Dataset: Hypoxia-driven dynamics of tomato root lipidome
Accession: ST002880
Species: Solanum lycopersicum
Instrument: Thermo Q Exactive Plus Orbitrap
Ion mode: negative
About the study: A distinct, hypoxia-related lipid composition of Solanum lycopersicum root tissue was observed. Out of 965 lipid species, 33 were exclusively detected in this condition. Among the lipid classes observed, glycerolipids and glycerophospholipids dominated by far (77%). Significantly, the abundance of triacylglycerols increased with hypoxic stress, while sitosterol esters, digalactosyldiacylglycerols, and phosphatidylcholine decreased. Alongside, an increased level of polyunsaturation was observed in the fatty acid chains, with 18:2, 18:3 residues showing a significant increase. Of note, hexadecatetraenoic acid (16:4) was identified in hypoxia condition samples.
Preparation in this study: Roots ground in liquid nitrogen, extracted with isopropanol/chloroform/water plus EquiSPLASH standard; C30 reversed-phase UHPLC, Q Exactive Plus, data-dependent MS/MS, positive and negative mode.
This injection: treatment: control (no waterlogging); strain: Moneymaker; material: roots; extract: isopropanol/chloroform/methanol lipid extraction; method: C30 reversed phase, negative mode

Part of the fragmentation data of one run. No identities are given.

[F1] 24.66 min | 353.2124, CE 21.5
MAJOR, above 15% of base peak at m/z 353.212.
MINOR, below 15% at m/z 63.927 75.007 183.840 338.874.

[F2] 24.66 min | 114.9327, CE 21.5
MAJOR, above 15% of base peak at m/z 68.994 99.924 114.933.
MINOR, below 15% at m/z 71.012 78.917 97.925 97.930 106.025.

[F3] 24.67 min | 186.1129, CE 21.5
MAJOR, above 15% of base peak at m/z 125.096 142.897 158.892 186.113.
MINOR, below 15% at m/z 59.012 95.002 139.888 141.904 142.095 169.086.

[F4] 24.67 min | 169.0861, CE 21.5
MAJOR, above 15% of base peak at m/z 125.096 169.086.
MINOR, below 15% at m/z 71.049 83.049 90.870 93.049 97.064 122.106 123.079 125.059.

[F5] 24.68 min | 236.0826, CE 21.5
MAJOR, above 15% of base peak at m/z 91.930 103.919 174.009 176.024 178.040 204.940 236.083.
MINOR, below 15% at m/z 145.930 162.892 203.941.

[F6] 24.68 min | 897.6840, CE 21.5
MAJOR, above 15% of base peak at m/z 73.925 128.161 163.033 163.107 285.213.

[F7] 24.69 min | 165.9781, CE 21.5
MAJOR, above 15% of base peak at m/z 165.978.
MINOR, below 15% at m/z 57.974 134.006.

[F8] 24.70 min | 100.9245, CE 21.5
MAJOR, above 15% of base peak at m/z 100.925.
MINOR, below 15% at m/z 51.014.

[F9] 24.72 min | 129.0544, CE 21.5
MAJOR, above 15% of base peak at m/z 85.028 101.023 116.154 129.055.

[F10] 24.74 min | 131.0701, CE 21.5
MAJOR, above 15% of base peak at m/z 85.064 87.044 113.925 131.070.
MINOR, below 15% at m/z 99.924.

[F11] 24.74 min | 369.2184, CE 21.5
MAJOR, above 15% of base peak at m/z 51.967 233.166 295.182.
MINOR, below 15% at m/z 77.063.

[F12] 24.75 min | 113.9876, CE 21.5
MAJOR, above 15% of base peak at m/z 68.994 69.998.
MINOR, below 15% at m/z 90.903 97.930 98.972 104.017 113.988.

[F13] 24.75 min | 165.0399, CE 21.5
MAJOR, above 15% of base peak at m/z 70.909 121.028 149.008 165.040.
MINOR, below 15% at m/z 57.974 60.900 74.989 121.065 134.005 150.008.

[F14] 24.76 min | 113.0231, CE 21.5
MAJOR, above 15% of base peak at m/z 68.994.

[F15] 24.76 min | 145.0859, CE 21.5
MAJOR, above 15% of base peak at m/z 83.049 100.932 101.059 115.919 145.086.
MINOR, below 15% at m/z 99.080 99.924 101.932 116.919 116.927.

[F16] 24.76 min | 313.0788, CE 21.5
MAJOR, above 15% of base peak at m/z 75.007 91.021.
MINOR, below 15% at m/z 57.906 255.233 297.046.

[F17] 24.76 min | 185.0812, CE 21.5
MAJOR, above 15% of base peak at m/z 125.096 140.898 141.091 156.893 185.081.
MINOR, below 15% at m/z 123.080 138.889 171.870.

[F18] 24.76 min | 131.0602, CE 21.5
MAJOR, above 15% of base peak at m/z 87.044 131.060.
MINOR, below 15% at m/z 63.072 85.064 113.023 113.925.

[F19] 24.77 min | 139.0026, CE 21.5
MAJOR, above 15% of base peak at m/z 111.007 117.062 139.003.

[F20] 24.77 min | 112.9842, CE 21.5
MAJOR, above 15% of base peak at m/z 68.994.
MINOR, below 15% at m/z 112.984.

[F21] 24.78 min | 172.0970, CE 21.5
MAJOR, above 15% of base peak at m/z 111.080 172.097.
MINOR, below 15% at m/z 59.012 129.054.

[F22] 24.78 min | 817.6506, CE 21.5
MAJOR, above 15% of base peak at m/z 817.650.
MINOR, below 15% at m/z 97.985 627.317 740.030 807.429.

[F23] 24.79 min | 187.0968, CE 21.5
MAJOR, above 15% of base peak at m/z 125.096 187.097.
MINOR, below 15% at m/z 59.012 126.099 142.897 143.069 143.898 158.892 159.893 169.086.

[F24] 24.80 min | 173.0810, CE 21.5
MAJOR, above 15% of base peak at m/z 111.080 173.081.
MINOR, below 15% at m/z 59.012 73.093 111.044 127.111 129.054 129.091 145.034 155.070.

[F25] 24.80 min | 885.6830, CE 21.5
MAJOR, above 15% of base peak at m/z 70.890 70.894 128.157 149.001 363.774 648.982 766.734.

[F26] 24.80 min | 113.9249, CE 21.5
MAJOR, above 15% of base peak at m/z 68.994 69.998 113.925.
MINOR, below 15% at m/z 58.941 59.049 61.980 97.930.

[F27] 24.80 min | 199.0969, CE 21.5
MAJOR, above 15% of base peak at m/z 96.925 110.942 137.096 155.070 155.107 156.894 166.890 199.097.
MINOR, below 15% at m/z 88.101.

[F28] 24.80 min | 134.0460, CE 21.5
MAJOR, above 15% of base peak at m/z 116.920 134.046.
MINOR, below 15% at m/z 70.920 70.998 117.918.

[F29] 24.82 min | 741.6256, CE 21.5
MAJOR, above 15% of base peak at m/z 695.667.
MINOR, below 15% at m/z 251.866 296.694 450.050.

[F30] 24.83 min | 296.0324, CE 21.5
MAJOR, above 15% of base peak at m/z 296.032.
MINOR, below 15% at m/z 112.985 186.921.

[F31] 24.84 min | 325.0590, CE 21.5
MAJOR, above 15% of base peak at m/z 162.025 163.032 325.059.
MINOR, below 15% at m/z 58.930 116.035 161.016 193.925 246.859 261.112 307.191.

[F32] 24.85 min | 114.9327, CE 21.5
MAJOR, above 15% of base peak at m/z 68.994 99.924 114.933.
MINOR, below 15% at m/z 71.012 71.049 97.930.

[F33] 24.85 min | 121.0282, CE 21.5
MAJOR, above 15% of base peak at m/z 121.028.
MINOR, below 15% at m/z 53.054 69.059 94.028.

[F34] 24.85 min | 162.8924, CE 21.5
MAJOR, above 15% of base peak at m/z 162.893.
MINOR, below 15% at m/z 74.979 98.895 118.991 119.049.

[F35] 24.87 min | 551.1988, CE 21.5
MAJOR, above 15% of base peak at m/z 112.984.
MINOR, below 15% at m/z 68.994.

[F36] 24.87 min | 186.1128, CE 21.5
MAJOR, above 15% of base peak at m/z 68.976 125.096 142.897 158.892 186.113.
MINOR, below 15% at m/z 68.980 127.888 139.888 141.904 142.122.

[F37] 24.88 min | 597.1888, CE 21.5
MAJOR, above 15% of base peak at m/z 100.932 115.919 158.974.
MINOR, below 15% at m/z 68.994 112.984.

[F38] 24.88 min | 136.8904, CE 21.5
MAJOR, above 15% of base peak at m/z 93.033 136.891.
MINOR, below 15% at m/z 54.018 102.882 108.020 108.898 112.857 116.961.

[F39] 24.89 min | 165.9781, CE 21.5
MAJOR, above 15% of base peak at m/z 165.978.
MINOR, below 15% at m/z 57.974 134.005.

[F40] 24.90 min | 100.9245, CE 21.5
MAJOR, above 15% of base peak at m/z 100.925.
MINOR, below 15% at m/z 70.999 83.929.

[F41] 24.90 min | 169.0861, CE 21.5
MAJOR, above 15% of base peak at m/z 71.015 125.096 169.086.
MINOR, below 15% at m/z 69.033 71.049 83.049 84.925 96.923 97.064 125.059.

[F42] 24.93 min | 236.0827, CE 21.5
MAJOR, above 15% of base peak at m/z 91.930 103.919 174.009 176.024 178.040 203.941 204.940 236.083.
MINOR, below 15% at m/z 190.928 203.900.

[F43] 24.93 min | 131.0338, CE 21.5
MAJOR, above 15% of base peak at m/z 85.064 87.044 99.924 113.925 131.034.
MINOR, below 15% at m/z 85.028 97.925 98.938 113.023.

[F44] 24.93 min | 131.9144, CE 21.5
MAJOR, above 15% of base peak at m/z 115.919.
MINOR, below 15% at m/z 99.924 100.932.

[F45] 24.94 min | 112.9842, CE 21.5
MAJOR, above 15% of base peak at m/z 68.994.
MINOR, below 15% at m/z 112.984.

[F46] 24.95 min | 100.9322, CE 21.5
MAJOR, above 15% of base peak at m/z 100.932.
MINOR, below 15% at m/z 70.890.

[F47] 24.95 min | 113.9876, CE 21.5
MAJOR, above 15% of base peak at m/z 68.994 69.998 97.930 113.988.
MINOR, below 15% at m/z 57.033 59.049 103.049.

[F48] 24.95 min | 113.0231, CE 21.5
MAJOR, above 15% of base peak at m/z 68.994.
MINOR, below 15% at m/z 59.049.

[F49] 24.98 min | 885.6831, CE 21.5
MAJOR, above 15% of base peak at m/z 68.016 166.895 551.562.

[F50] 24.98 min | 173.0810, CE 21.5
MAJOR, above 15% of base peak at m/z 111.080 129.878 173.081.
MINOR, below 15% at m/z 59.012 99.924 115.919 116.927 129.054 129.091 156.894.

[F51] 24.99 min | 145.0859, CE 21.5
MAJOR, above 15% of base peak at m/z 100.932 115.919.
MINOR, below 15% at m/z 69.911 83.049 99.924 101.059 101.932 116.919 116.927 145.086.

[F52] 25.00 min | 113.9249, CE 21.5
MAJOR, above 15% of base peak at m/z 68.994 69.998 113.925.
MINOR, below 15% at m/z 50.922 59.049 70.998 97.930 100.028.

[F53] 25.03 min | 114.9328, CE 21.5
MAJOR, above 15% of base peak at m/z 99.924 114.933.
MINOR, below 15% at m/z 68.994 71.048 97.930.

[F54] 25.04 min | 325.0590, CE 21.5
MAJOR, above 15% of base peak at m/z 162.025 325.059.
MINOR, below 15% at m/z 51.006 112.984 125.054 163.033 175.865 230.880 277.013.

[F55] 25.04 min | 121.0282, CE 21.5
MAJOR, above 15% of base peak at m/z 121.028.
MINOR, below 15% at m/z 75.026 94.028.

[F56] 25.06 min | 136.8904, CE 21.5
MAJOR, above 15% of base peak at m/z 136.891.
MINOR, below 15% at m/z 55.030 65.974 70.966 93.033.

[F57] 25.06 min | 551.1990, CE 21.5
MAJOR, above 15% of base peak at m/z 68.979 112.984.
MINOR, below 15% at m/z 68.975 68.994.

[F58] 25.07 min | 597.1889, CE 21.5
MAJOR, above 15% of base peak at m/z 100.932 112.984 115.919 158.975.
MINOR, below 15% at m/z 157.845 275.730 330.765.

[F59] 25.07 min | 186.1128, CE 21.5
MAJOR, above 15% of base peak at m/z 125.096 142.897 158.892 186.113.
MINOR, below 15% at m/z 115.919 139.889 141.905 143.106 169.086.

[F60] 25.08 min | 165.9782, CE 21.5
MAJOR, above 15% of base peak at m/z 165.978.
MINOR, below 15% at m/z 57.975 134.006.

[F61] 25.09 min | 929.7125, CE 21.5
MAJOR, above 15% of base peak at m/z 929.713.
MINOR, below 15% at m/z 70.441 103.297 103.305 255.233.

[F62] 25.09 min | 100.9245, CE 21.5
MAJOR, above 15% of base peak at m/z 100.925.
MINOR, below 15% at m/z 71.066.

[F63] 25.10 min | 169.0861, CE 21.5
MAJOR, above 15% of base peak at m/z 125.096 169.086.
MINOR, below 15% at m/z 55.017 71.049 97.064 123.080 125.060.

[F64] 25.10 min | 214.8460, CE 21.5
MAJOR, above 15% of base peak at m/z 182.859.
MINOR, below 15% at m/z 120.921 197.856 214.849.

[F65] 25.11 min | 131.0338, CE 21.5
MAJOR, above 15% of base peak at m/z 85.064 87.044 99.925 113.925 131.033.

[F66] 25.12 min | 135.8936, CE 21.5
MAJOR, above 15% of base peak at m/z 135.894.
MINOR, below 15% at m/z 93.033 99.924 125.966.

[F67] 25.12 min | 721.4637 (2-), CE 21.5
MAJOR, above 15% of base peak at m/z 277.217 279.233 413.210 415.226.
MINOR, below 15% at m/z 152.995 280.236 590.348 721.462 1163.693 1164.695.

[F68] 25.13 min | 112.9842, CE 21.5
MAJOR, above 15% of base peak at m/z 68.994.
MINOR, below 15% at m/z 112.984.

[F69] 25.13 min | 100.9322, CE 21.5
MAJOR, above 15% of base peak at m/z 100.932.
MINOR, below 15% at m/z 58.887.

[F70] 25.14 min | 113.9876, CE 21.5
MAJOR, above 15% of base peak at m/z 68.994 69.998 113.988.
MINOR, below 15% at m/z 57.033 66.067 70.029 73.034 97.930 107.012.

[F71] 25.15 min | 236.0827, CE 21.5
MAJOR, above 15% of base peak at m/z 91.930 174.008 176.025 178.040 236.083.
MINOR, below 15% at m/z 103.919 107.925 135.993 194.034 203.941.

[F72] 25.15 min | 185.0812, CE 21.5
MAJOR, above 15% of base peak at m/z 125.096 140.899 141.091 156.894 185.081.
MINOR, below 15% at m/z 65.918 97.064 123.080 135.080 136.829.

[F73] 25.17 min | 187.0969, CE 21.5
MAJOR, above 15% of base peak at m/z 125.096 187.097.
MINOR, below 15% at m/z 59.012 126.100 142.897 143.070 143.898 158.892 159.893 169.086.

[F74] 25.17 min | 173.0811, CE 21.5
MAJOR, above 15% of base peak at m/z 111.080 173.081.
MINOR, below 15% at m/z 59.012 70.908 70.912 99.924 111.043 114.972 129.054 129.091.

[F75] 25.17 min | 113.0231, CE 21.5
MAJOR, above 15% of base peak at m/z 68.994.

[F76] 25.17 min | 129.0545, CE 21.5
MAJOR, above 15% of base peak at m/z 85.028 101.023 129.055.

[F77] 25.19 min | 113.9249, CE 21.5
MAJOR, above 15% of base peak at m/z 68.994 69.998 113.925.
MINOR, below 15% at m/z 59.049 70.028 97.930.

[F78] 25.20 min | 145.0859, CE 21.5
MAJOR, above 15% of base peak at m/z 83.049 100.932 101.059 115.919.
MINOR, below 15% at m/z 99.080 99.924 101.932 116.920 116.927 145.086.

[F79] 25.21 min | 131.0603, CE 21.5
MAJOR, above 15% of base peak at m/z 85.065 87.044 113.925 131.060.
MINOR, below 15% at m/z 99.924 113.023.

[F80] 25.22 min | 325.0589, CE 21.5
MAJOR, above 15% of base peak at m/z 162.025 325.059.
MINOR, below 15% at m/z 56.026 161.016 163.033 175.046 311.133.

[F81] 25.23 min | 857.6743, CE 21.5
MAJOR, above 15% of base peak at m/z 279.233 280.237 281.240 396.393 397.395 857.675.
MINOR, below 15% at m/z 282.243 395.391 398.401 595.442.

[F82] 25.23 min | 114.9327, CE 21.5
MAJOR, above 15% of base peak at m/z 68.994 99.924 114.933.
MINOR, below 15% at m/z 71.012 97.930.

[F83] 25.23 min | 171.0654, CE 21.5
MAJOR, above 15% of base peak at m/z 127.075 171.065.
MINOR, below 15% at m/z 83.049 111.080 162.052.

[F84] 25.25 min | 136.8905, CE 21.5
MAJOR, above 15% of base peak at m/z 136.891.
MINOR, below 15% at m/z 93.033 93.099 103.937.

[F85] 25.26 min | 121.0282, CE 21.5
MAJOR, above 15% of base peak at m/z 121.028.
MINOR, below 15% at m/z 94.028.

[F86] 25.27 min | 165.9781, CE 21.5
MAJOR, above 15% of base peak at m/z 165.978.
MINOR, below 15% at m/z 57.975 134.006 150.009.

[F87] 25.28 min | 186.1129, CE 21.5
MAJOR, above 15% of base peak at m/z 125.096 142.897 158.892 186.113.
MINOR, below 15% at m/z 115.919 139.888 140.899 141.904 142.095 169.086.

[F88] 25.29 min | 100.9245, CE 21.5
MAJOR, above 15% of base peak at m/z 99.924 100.925 100.932.
MINOR, below 15% at m/z 100.900 100.967.

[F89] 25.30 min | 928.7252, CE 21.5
MAJOR, above 15% of base peak at m/z 100.039 283.264 297.280 325.275.
MINOR, below 15% at m/z 101.023 119.034 142.050 307.265 616.458 882.722.

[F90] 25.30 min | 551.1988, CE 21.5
MAJOR, above 15% of base peak at m/z 112.984.
MINOR, below 15% at m/z 68.994.

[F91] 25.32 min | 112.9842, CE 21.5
MAJOR, above 15% of base peak at m/z 68.994.
MINOR, below 15% at m/z 112.984.

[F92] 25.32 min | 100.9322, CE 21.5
MAJOR, above 15% of base peak at m/z 99.924 100.925 100.932.
MINOR, below 15% at m/z 100.967.

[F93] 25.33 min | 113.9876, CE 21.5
MAJOR, above 15% of base peak at m/z 68.994 69.998 97.930 113.988.
MINOR, below 15% at m/z 57.033 59.049 70.028.

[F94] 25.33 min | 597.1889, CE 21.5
MAJOR, above 15% of base peak at m/z 115.919 158.975.
MINOR, below 15% at m/z 100.932 112.984 142.856.

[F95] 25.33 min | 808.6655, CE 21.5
MAJOR, above 15% of base peak at m/z 112.984.
MINOR, below 15% at m/z 68.994 115.920 158.975.

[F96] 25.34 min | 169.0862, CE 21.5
MAJOR, above 15% of base peak at m/z 125.096 169.086.
MINOR, below 15% at m/z 59.012 71.049 97.064 125.059.

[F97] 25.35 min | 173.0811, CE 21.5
MAJOR, above 15% of base peak at m/z 111.080 129.878 173.081.
MINOR, below 15% at m/z 59.012 99.924 115.919 116.927 129.091 155.886 156.894.

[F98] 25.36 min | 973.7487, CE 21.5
MAJOR, above 15% of base peak at m/z 255.233 269.249 973.748.
MINOR, below 15% at m/z 255.261 391.226 405.242 703.487 717.507 721.498 735.511.

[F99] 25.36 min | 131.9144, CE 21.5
MAJOR, above 15% of base peak at m/z 115.919.
MINOR, below 15% at m/z 70.983 99.924 100.932.

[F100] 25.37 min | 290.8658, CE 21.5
MAJOR, above 15% of base peak at m/z 258.876.
MINOR, below 15% at m/z 69.967 69.971 112.984 155.808 164.888 184.871.
